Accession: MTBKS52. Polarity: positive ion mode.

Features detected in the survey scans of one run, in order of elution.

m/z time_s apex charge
785.712 1064 2.3e1 -
497.474 1064 1.8e1 -
401.953 1064 1.5e1 -
734.711 1065 5.9e1 -
551.533 1065 5.9e1 -
537.517 1065 5.2e1 -
726.676 1065 4.7e1 -
597.515 1065 3.4e1 -
518.473 1065 2.6e1 -
515.427 1065 2.3e1 -
499.398 1065 2.0e1 -
514.547 1065 1.9e1 -
574.536 1065 6.1e1 -
668.612 1065 5.4e1 -
700.672 1065 5.2e1 -
567.574 1065 5.2e1 -
512.516 1065 4.4e1 -
751.540 1065 3.6e1 -
508.491 1065 3.6e1 -
505.462 1065 3.0e1 -
413.279 1065 2.9e1 -
480.460 1065 2.2e1 -
170.099 1065 1.4e1 -
702.689 1066 6.3e1 -
692.707 1066 5.0e1 -
507.463 1066 3.6e1 -
467.440 1066 2.0e1 -
394.351 1066 1.5e1 -
672.639 1066 6.1e1 -
669.624 1066 4.6e1 -
559.501 1066 4.3e1 -
313.237 1066 3.4e1 -
555.576 1066 3.3e1 -
685.452 1066 2.6e1 -
587.526 1067 5.6e1 -
730.709 1067 5.3e1 -
357.268 1067 3.9e1 -
643.595 1068 6.2e1 -
642.597 1068 5.3e1 -
723.694 1068 3.5e1 -
100.116 1069 6.2e1 -
117.964 1069 5.5e1 -
102.033 1069 4.4e1 -
375.798 1070 5.5e1 -
410.797 1070 4.8e1 -
178.991 1070 3.5e1 -
108.965 1070 2.3e1 -
201.012 1070 3.8e1 -
124.960 1070 2.9e1 -
158.006 1071 3.6e1 -
276.877 1071 2.4e1 -
126.969 1072 3.3e1 -
477.731 1072 1.2e1 -
211.901 1073 1.5e1 -
530.691 1073 1.5e1 -
411.762 1073 1.1e1 -
735.525 1073 1.0e1 -
341.814 1073 6.3e1 -
353.844 1073 4.7e1 -
425.779 1073 3.9e1 -
398.768 1073 1.7e1 -
102.511 1073 1.4e1 -
174.961 1074 5.1e1 -
293.854 1074 3.5e1 -
348.790 1074 2.4e1 -
139.927 1074 1.4e1 -
133.930 1074 5.7e1 -
253.916 1074 5.7e1 -
293.862 1074 4.1e1 -
435.739 1074 1.2e1 -
160.970 1075 2.1e1 -
178.995 1075 1.4e1 -
100.014 1075 1.3e1 -
145.933 1075 5.0e1 -
126.965 1075 3.9e1 -
176.977 1075 2.2e1 -
271.890 1075 1.8e1 -
102.014 1075 1.0e1 -
137.983 1076 3.9e1 -
420.790 1076 3.5e1 -
163.993 1076 1.9e1 -
149.956 1076 4.8e1 -
140.960 1076 3.3e1 -
148.472 1076 1.2e1 -
110.522 1077 4.3e1 -
109.022 1077 2.0e1 -
156.969 1077 4.6e1 -
494.826 1077 2.8e1 1
153.006 1077 2.0e1 -
130.005 1077 1.4e1 -
512.831 1078 3.6e1 -
127.966 1078 2.4e1 -
421.809 1078 1.4e1 -
304.895 1078 4.6e1 -
301.885 1078 1.9e1 -
131.972 1079 2.5e1 -
183.993 1079 2.1e1 -
407.777 1079 1.5e1 -
180.990 1079 1.5e1 -
167.998 1079 8.1e0 -
318.794 1079 2.2e1 -
122.967 1080 8.1e0 -
259.894 1080 4.6e1 -
597.660 1080 1.9e1 -
570.699 1080 1.3e1 -
463.732 1080 9.7e0 -
101.509 1080 7.8e0 -
112.959 1081 6.0e1 -
262.865 1081 3.7e1 -
185.991 1081 2.5e1 -
146.980 1081 2.2e1 -
185.926 1081 1.6e1 -
236.947 1081 1.1e1 -
263.871 1081 3.6e1 -
256.897 1081 3.5e1 -
409.796 1081 1.8e1 -
185.919 1081 1.6e1 -
364.796 1081 1.5e1 -
463.718 1081 1.0e1 -
113.016 1081 9.1e0 -
156.977 1082 4.3e1 -
494.815 1082 3.1e1 -
146.975 1082 1.9e1 -
127.460 1082 1.8e1 -
129.953 1082 1.5e1 -
131.977 1082 1.9e1 -
509.725 1082 1.9e1 -
147.968 1083 5.5e1 -
217.864 1083 1.6e1 -
714.588 1083 8.1e0 -
275.896 1083 5.4e1 -
163.991 1083 1.5e1 -
137.994 1083 1.5e1 -
186.430 1083 1.1e1 -
358.819 1083 1.0e1 -
148.470 1083 1.0e1 -
144.983 1084 2.9e1 -
406.794 1084 2.4e1 -
230.887 1084 2.4e1 -
147.972 1084 4.5e1 -
671.635 1084 1.4e1 -
148.970 1084 1.2e1 -
125.967 1084 9.3e0 -
186.425 1084 8.1e0 -
109.021 1085 1.5e1 -
102.090 1085 8.1e0 -
110.521 1085 2.2e1 -
100.512 1085 1.9e1 -
318.799 1086 3.2e1 -
512.840 1086 2.1e1 -
244.868 1086 3.2e1 -
285.896 1086 2.1e1 -
148.474 1086 9.1e0 -
115.970 1087 4.8e1 -
480.732 1087 2.9e1 -
274.349 1087 8.1e0 -
263.872 1087 4.2e1 -
235.872 1087 1.3e1 -
213.889 1087 1.0e1 -
275.897 1088 3.0e1 -
131.972 1088 2.8e1 -
157.997 1088 1.5e1 -
464.732 1088 1.0e1 -
332.799 1088 8.1e0 -
361.803 1088 2.0e1 -
102.096 1088 8.1e0 -
244.875 1089 3.2e1 -
183.989 1089 1.6e1 -
143.965 1089 4.3e1 -
509.732 1089 2.4e1 -
481.732 1089 1.7e1 -
288.892 1090 1.9e1 -
101.966 1090 1.0e1 -
404.815 1090 9.1e0 -
435.738 1090 1.4e1 -
129.962 1090 8.1e0 -
131.975 1091 2.0e1 -
117.969 1091 1.3e1 -
414.762 1091 8.1e0 -
171.997 1092 1.5e1 -
218.876 1092 1.5e1 -
217.862 1092 1.4e1 -
410.780 1092 1.3e1 -
261.871 1092 1.1e1 -
481.752 1092 8.1e0 -
408.800 1092 6.2e1 -
100.935 1093 8.1e0 -
155.979 1093 9.7e0 -
153.955 1094 9.1e0 -
143.963 1094 5.1e1 -
156.969 1094 1.5e1 -
264.881 1094 1.3e1 -
124.956 1095 9.1e0 -
131.931 1095 1.1e1 -
464.713 1095 7.1e0 -
235.877 1096 1.6e1 -
262.865 1096 1.5e1 -
235.877 1097 1.6e1 -
597.641 1097 8.1e0 -
137.994 1097 8.1e0 -
